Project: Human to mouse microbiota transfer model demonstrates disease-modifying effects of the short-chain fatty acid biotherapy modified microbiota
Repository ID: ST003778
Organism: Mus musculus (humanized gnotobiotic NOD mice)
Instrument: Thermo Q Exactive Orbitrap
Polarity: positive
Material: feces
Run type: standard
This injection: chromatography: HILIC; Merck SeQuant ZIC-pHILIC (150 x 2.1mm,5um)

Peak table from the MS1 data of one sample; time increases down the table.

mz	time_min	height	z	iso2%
172.1701	17.12	1.1e5	-	-
130.0652	17.12	1.0e5	-	-
171.1020	17.12	9.4e4	-	-
212.9364	17.12	8.8e4	-	-
117.0575	17.14	1.6e5	-	-
348.2576	17.14	1.0e5	-	-
123.0448	17.14	1.0e5	-	-
542.8540	17.14	9.4e4	-	-
262.1444	17.14	9.0e4	-	-
679.4516	17.15	1.0e5	-	-
209.1654	17.17	1.8e5	-	-
178.0996	17.17	1.5e5	-	-
139.0124	17.17	9.6e4	-	-
132.0811	17.19	2.3e5	-	-
100.0758	17.19	1.7e5	-	-
193.0963	17.19	8.7e4	-	-
115.0544	17.20	2.3e5	-	-
456.8044	17.20	1.1e5	-	-
106.9718	17.20	1.1e5	-	-
414.8508	17.20	9.0e4	-	-
199.1698	17.20	8.9e4	-	-
143.0731	17.22	1.2e5	-	-
215.1757	17.22	9.6e4	-	-
212.0570	17.23	1.1e5	-	-
546.7956	17.23	1.1e5	-	-
238.8891	17.23	8.7e4	-	-
126.0552	17.25	9.6e4	-	-
160.0899	17.26	4.0e5	-	-
160.0649	17.26	3.8e5	-	-
160.0499	17.26	2.0e5	-	-
177.0900	17.26	2.0e5	-	-
177.1188	17.26	2.0e5	-	-
133.0651	17.26	1.2e5	-	-
453.4102	17.26	1.2e5	-	-
146.0813	17.26	1.1e5	-	-
139.0239	17.26	1.0e5	-	-
332.1638	17.26	9.4e4	-	-
142.0654	17.28	1.5e5	-	-
173.0811	17.28	9.8e4	-	-
353.1968	17.30	4.6e5	-	-
159.0404	17.30	2.2e5	-	-
215.0071	17.30	1.5e5	-	-
396.8680	17.30	1.3e5	-	-
160.0248	17.30	1.2e5	-	-
454.3816	17.30	9.5e4	-	-
88.0757	17.31	2.0e5	-	-
452.3573	17.31	1.2e5	-	-
313.1758	17.31	8.8e4	-	-
212.0614	17.33	2.5e5	-	-
161.0737	17.33	1.9e5	-	-
212.1362	17.33	1.4e5	-	-
221.0151	17.33	1.3e5	-	-
166.1077	17.33	1.0e5	-	-
340.6914	17.33	1.0e5	-	-
199.0332	17.34	5.5e5	-	-
354.2010	17.34	1.3e5	-	-
155.1182	17.34	1.2e5	-	-
340.3164	17.34	1.2e5	-	-
360.1817	17.34	1.2e5	-	-
212.1233	17.34	1.2e5	-	-
105.9539	17.34	9.7e4	-	-
312.8823	17.34	8.8e4	-	-
159.0682	17.36	2.5e5	-	-
134.0603	17.38	1.1e5	-	-
398.3252	17.38	1.0e5	-	-
197.0093	17.38	9.8e4	-	-
244.1911	17.38	9.3e4	-	-
220.9201	17.39	1.6e5	-	-
132.0658	17.39	1.0e5	-	-
160.0871	17.41	3.3e5	-	-
462.3500	17.41	1.2e5	-	-
225.1965	17.42	1.3e5	-	-
160.1309	17.42	1.1e5	-	-
203.0532	17.46	3.7e5	-	-
413.7916	17.46	1.5e5	-	-
357.2834	17.46	1.1e5	-	-
418.8484	17.47	1.2e5	-	-
118.0500	17.47	1.1e5	-	-
186.1243	17.47	1.0e5	-	-
304.9377	17.50	2.7e5	-	-
177.1189	17.50	1.6e5	-	-
227.1990	17.50	1.2e5	-	-
180.9403	17.50	9.9e4	-	-
180.0663	17.50	9.7e4	-	-
302.8692	17.52	3.3e5	-	-
300.7064	17.52	1.7e5	-	-
227.1392	17.52	1.1e5	-	-
97.9949	17.55	9.1e4	-	-
646.7409	17.55	8.8e4	-	-
307.2129	17.57	1.8e5	-	-
178.0996	17.57	1.5e5	-	-
546.7952	17.57	9.8e4	-	-
679.4517	17.57	9.5e4	-	-
359.7362	17.57	9.3e4	-	-
210.1495	17.57	8.9e4	-	-
368.8418	17.58	2.4e5	-	-
270.0834	17.58	9.1e4	-	-
177.0867	17.60	1.6e5	-	-
472.3786	17.60	1.3e5	-	-
143.0730	17.60	1.0e5	-	-
